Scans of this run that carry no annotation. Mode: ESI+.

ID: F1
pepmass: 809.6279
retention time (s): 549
231.194 ... 999
117.091 ... 988
173.154 ... 880
115.112 ... 695
174.163 ... 663
801.609 ... 434
176.133 ... 424
283.269 ... 391
313.197 ... 369
365.133 ... 358
804.582 ... 358
291.224 ... 348
369.267 ... 348
545.367 ... 326
445.315 ... 304
429.279 ... 293
807.573 ... 282
803.055 ... 272

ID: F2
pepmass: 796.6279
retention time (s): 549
227.200 ... 999
228.205 ... 123
233.176 ... 114
790.591 ... 90
255.230 ... 69
283.263 ... 64
117.090 ... 62
219.072 ... 62
298.745 ... 62
141.116 ... 59
736.822 ... 59
234.169 ... 57
146.076 ... 54
175.129 ... 54
794.544 ... 54
200.176 ... 52
227.245 ... 52
261.218 ... 52

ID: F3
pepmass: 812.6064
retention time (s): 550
810.117 ... 999
812.595 ... 945
809.617 ... 870
810.619 ... 529
173.153 ... 130
115.113 ... 66
233.172 ... 65
117.090 ... 64
231.196 ... 48
801.106 ... 42
810.032 ... 37
365.139 ... 37
270.217 ... 32
810.503 ... 32
430.293 ... 29
810.957 ... 28
289.242 ... 27
809.945 ... 27

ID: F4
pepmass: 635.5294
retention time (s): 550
626.974 ... 999
627.479 ... 812
173.152 ... 588
115.113 ... 429
117.090 ... 375
629.456 ... 359
627.980 ... 334
269.720 ... 328
174.155 ... 204
629.959 ... 166
175.134 ... 153
327.762 ... 153
628.473 ... 146
424.333 ... 134
234.175 ... 127
233.176 ... 118
328.758 ... 115
116.114 ... 111

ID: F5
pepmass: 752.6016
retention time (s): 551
227.201 ... 999
228.205 ... 213
175.131 ... 162
284.269 ... 111
199.171 ... 103
558.853 ... 103
750.563 ... 103
255.230 ... 99
301.214 ... 99
349.251 ... 99
215.062 ... 95
333.094 ... 95
365.079 ... 95
750.643 ... 95
115.114 ... 91
226.945 ... 91
323.895 ... 91
386.310 ... 91

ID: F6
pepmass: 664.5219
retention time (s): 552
655.999 ... 999
656.495 ... 957
117.092 ... 378
233.171 ... 378
269.723 ... 369
656.998 ... 361
661.834 ... 361
662.842 ... 353
115.112 ... 302
174.152 ... 294
658.466 ... 260
227.203 ... 252
411.861 ... 252
184.078 ... 243
243.183 ... 243
655.568 ... 243
365.144 ... 235
185.050 ... 227

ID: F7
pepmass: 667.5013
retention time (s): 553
665.011 ... 999
664.510 ... 919
665.511 ... 573
655.992 ... 147
656.500 ... 143
173.154 ... 92
117.091 ... 78
658.464 ... 74
659.984 ... 72
231.197 ... 54
115.076 ... 52
311.219 ... 51
175.135 ... 49
115.113 ... 46
503.367 ... 45
663.548 ... 45
327.755 ... 41
659.474 ... 41

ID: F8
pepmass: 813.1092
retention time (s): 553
810.119 ... 999
809.616 ... 696
810.621 ... 489
173.154 ... 292
811.120 ... 279
115.112 ... 100
117.091 ... 87
231.196 ... 79
175.131 ... 61
801.603 ... 39
233.176 ... 34
298.734 ... 32
369.269 ... 29
115.075 ... 29
365.139 ... 29
429.282 ... 29
289.237 ... 27
347.281 ... 24

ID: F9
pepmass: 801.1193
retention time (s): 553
173.154 ... 999
117.090 ... 776
269.721 ... 564
385.799 ... 541
798.558 ... 459
365.793 ... 447
231.197 ... 435
797.617 ... 423
405.323 ... 400
424.337 ... 376
232.199 ... 364
330.241 ... 364
289.239 ... 341
799.077 ... 341
283.265 ... 329
299.742 ... 329
158.120 ... 317
799.500 ... 317

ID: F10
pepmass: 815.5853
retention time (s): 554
812.593 ... 999
812.092 ... 851
813.093 ... 782
813.597 ... 319
173.153 ... 105
115.112 ... 79
811.118 ... 74
365.133 ... 61
811.622 ... 57
174.157 ... 41
371.237 ... 41
231.196 ... 34
543.397 ... 34
445.328 ... 33
813.681 ... 30
805.087 ... 29
117.091 ... 28
429.282 ... 28

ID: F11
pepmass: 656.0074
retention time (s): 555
173.153 ... 999
115.111 ... 761
233.176 ... 693
269.718 ... 641
327.756 ... 619
214.157 ... 551
411.363 ... 529
117.092 ... 522
337.104 ... 485
231.196 ... 477
270.220 ... 358
405.326 ... 335
298.738 ... 328
357.283 ... 328
330.240 ... 306
175.129 ... 298
654.476 ... 268
159.137 ... 261

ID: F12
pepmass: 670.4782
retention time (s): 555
667.490 ... 999
666.989 ... 983
667.992 ... 588
668.491 ... 341
670.470 ... 265
173.154 ... 70
658.976 ... 63
659.465 ... 42
301.217 ... 40
667.411 ... 37
658.475 ... 37
666.523 ... 37
115.114 ... 35
272.700 ... 35
371.240 ... 33
231.197 ... 33
214.156 ... 30
117.091 ... 30

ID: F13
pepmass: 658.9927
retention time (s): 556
655.995 ... 999
656.496 ... 723
173.154 ... 616
657.003 ... 586
269.720 ... 467
231.195 ... 364
233.176 ... 321
289.240 ... 283
272.198 ... 264
328.267 ... 234
115.111 ... 226
175.135 ... 203
174.158 ... 199
299.243 ... 161
405.320 ... 161
270.226 ... 157
291.214 ... 157
298.738 ... 134

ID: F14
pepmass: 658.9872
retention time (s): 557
656.497 ... 999
173.154 ... 958
655.999 ... 902
657.003 ... 642
233.175 ... 579
115.112 ... 479
231.195 ... 423
272.194 ... 385
269.721 ... 375
327.763 ... 337
299.239 ... 281
117.092 ... 257
174.156 ... 250
298.737 ... 239
301.720 ... 215
291.215 ... 177
328.263 ... 177
270.223 ... 170

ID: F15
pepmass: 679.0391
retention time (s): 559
365.137 ... 999
679.029 ... 621
337.105 ... 388
366.144 ... 267
674.973 ... 190
675.972 ... 187
677.444 ... 187
675.478 ... 170
297.285 ... 120
676.474 ... 120
338.113 ... 110
676.531 ... 97
299.202 ... 80
347.255 ... 80
667.965 ... 80
115.109 ... 77
242.220 ... 77
426.654 ... 77

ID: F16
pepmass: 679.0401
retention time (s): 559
337.102 ... 999
365.137 ... 944
677.452 ... 853
675.972 ... 474
676.957 ... 351
366.138 ... 292
676.477 ... 260
297.292 ... 201
175.129 ... 192
656.494 ... 187
664.461 ... 182
675.479 ... 169
677.519 ... 141
173.157 ... 137
551.319 ... 137
463.360 ... 128
676.185 ... 123
675.822 ... 119

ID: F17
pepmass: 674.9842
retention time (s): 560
674.974 ... 999
365.137 ... 801
671.478 ... 369
337.103 ... 234
671.981 ... 229
670.519 ... 156
173.152 ... 140
672.479 ... 140
255.232 ... 135
429.290 ... 135
614.431 ... 120
672.164 ... 120
152.113 ... 114
249.989 ... 114
283.264 ... 114
298.910 ... 114
338.233 ... 114
405.322 ... 114

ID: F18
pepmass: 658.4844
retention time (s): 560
655.996 ... 999
656.499 ... 871
173.153 ... 846
658.475 ... 559
231.196 ... 465
115.111 ... 365
214.155 ... 297
243.177 ... 275
298.742 ... 244
347.282 ... 244
269.718 ... 234
301.222 ... 228
299.244 ... 219
349.256 ... 203
289.239 ... 194
175.130 ... 184
117.092 ... 181
272.199 ... 178

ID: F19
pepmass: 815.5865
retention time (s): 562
812.596 ... 999
813.096 ... 800
812.095 ... 633
815.576 ... 289
813.599 ... 204
173.154 ... 117
174.155 ... 51
115.112 ... 40
811.618 ... 39
185.132 ... 36
231.199 ... 35
214.155 ... 33
365.137 ... 32
311.221 ... 26
257.163 ... 25
803.586 ... 24
117.090 ... 23
116.114 ... 22

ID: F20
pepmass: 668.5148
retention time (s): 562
666.989 ... 999
665.014 ... 434
665.513 ... 283
664.509 ... 126
173.153 ... 107
666.016 ... 107
656.501 ... 76
657.001 ... 64
115.113 ... 62
658.472 ... 59
666.510 ... 52
117.091 ... 40
658.976 ... 39
231.197 ... 38
659.478 ... 29
233.176 ... 29
656.000 ... 26
561.399 ... 23

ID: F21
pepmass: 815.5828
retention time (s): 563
812.596 ... 999
813.095 ... 574
812.094 ... 533
815.574 ... 300
813.598 ... 250
365.137 ... 146
366.139 ... 109
115.111 ... 52
231.195 ... 49
173.153 ... 44
803.573 ... 42
811.622 ... 42
289.236 ... 41
811.118 ... 38
485.345 ... 25
811.348 ... 23
367.146 ... 22
813.918 ... 21

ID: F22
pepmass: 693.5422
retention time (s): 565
115.112 ... 999
173.154 ... 960
685.517 ... 907
685.021 ... 723
270.223 ... 578
107.969 ... 460
117.093 ... 460
231.198 ... 460
686.023 ... 460
691.887 ... 460
686.523 ... 447
175.130 ... 434
172.038 ... 421
233.179 ... 421
691.584 ... 408
690.791 ... 368
565.500 ... 342
691.057 ... 342

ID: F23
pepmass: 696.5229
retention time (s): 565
694.032 ... 999
693.531 ... 777
696.513 ... 740
694.537 ... 338
173.154 ... 96
685.021 ... 89
685.524 ... 89
693.862 ... 89
687.488 ... 85
269.713 ... 80
693.633 ... 80
117.092 ... 78
694.768 ... 75
311.217 ... 73
429.278 ... 71
290.233 ... 69
689.156 ... 66
174.156 ... 64

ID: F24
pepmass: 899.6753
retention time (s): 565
896.678 ... 999
897.181 ... 641
897.683 ... 480
117.092 ... 278
173.154 ... 233
231.195 ... 216
174.152 ... 166
233.176 ... 139
115.114 ... 111
289.231 ... 89
815.099 ... 86
823.061 ... 86
815.595 ... 78
815.027 ... 72
496.394 ... 69
680.468 ... 69
155.127 ... 67
159.106 ... 67

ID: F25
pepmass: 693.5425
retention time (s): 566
693.533 ... 999
173.153 ... 72
685.022 ... 72
685.520 ... 57
115.112 ... 49
117.092 ... 49
175.131 ... 39
687.492 ... 29
231.196 ... 28
233.180 ... 28
687.999 ... 23
691.882 ... 22
115.075 ... 20
688.496 ... 19
298.743 ... 19
686.019 ... 19
289.237 ... 17
692.014 ... 17

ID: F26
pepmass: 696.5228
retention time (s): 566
693.532 ... 999
694.033 ... 796
694.536 ... 274
173.155 ... 125
685.012 ... 102
115.114 ... 95
685.521 ... 92
231.198 ... 75
327.764 ... 58
117.091 ... 57
269.718 ... 57
686.018 ... 53
233.179 ... 42
694.198 ... 36
235.180 ... 34
175.135 ... 33
289.243 ... 33
101.096 ... 32

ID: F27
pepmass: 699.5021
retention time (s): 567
696.510 ... 999
697.014 ... 786
696.008 ... 747
697.515 ... 250
173.155 ... 101
687.990 ... 79
115.111 ... 77
233.174 ... 64
117.091 ... 60
687.500 ... 52
696.098 ... 52
214.155 ... 45
313.202 ... 45
330.233 ... 44
231.195 ... 43
243.177 ... 41
174.161 ... 40
688.497 ... 39

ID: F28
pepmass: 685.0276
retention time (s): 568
685.020 ... 999
173.152 ... 494
115.113 ... 343
298.742 ... 225
231.195 ... 213
299.237 ... 177
175.131 ... 159
357.281 ... 136
327.760 ... 123
243.177 ... 118
233.179 ... 113
117.093 ... 110
174.158 ... 110
682.504 ... 105
682.838 ... 105
330.239 ... 102
269.719 ... 100
357.796 ... 100

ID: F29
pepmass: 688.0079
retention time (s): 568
685.017 ... 999
686.018 ... 471
233.174 ... 456
685.519 ... 417
115.111 ... 291
173.154 ... 262
269.718 ... 219
328.264 ... 201
117.091 ... 190
231.195 ... 190
405.318 ... 190
214.153 ... 172
687.999 ... 172
298.739 ... 158
365.290 ... 147
347.278 ... 144
356.780 ... 126
485.363 ... 111

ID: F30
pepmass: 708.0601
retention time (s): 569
365.134 ... 999
366.142 ... 205
706.465 ... 178
705.502 ... 142
227.200 ... 107
704.489 ... 107
704.993 ... 99
173.149 ... 90
255.230 ... 79
324.292 ... 74
704.766 ... 74
285.843 ... 71
467.401 ... 71
174.157 ... 63
243.121 ... 63
327.332 ... 63
695.481 ... 63
705.651 ... 63

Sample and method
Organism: Homo sapiens
Acquired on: maXis
Study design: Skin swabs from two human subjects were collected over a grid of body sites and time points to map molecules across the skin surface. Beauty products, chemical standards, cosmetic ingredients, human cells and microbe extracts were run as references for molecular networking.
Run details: material: skin swab
Dataset: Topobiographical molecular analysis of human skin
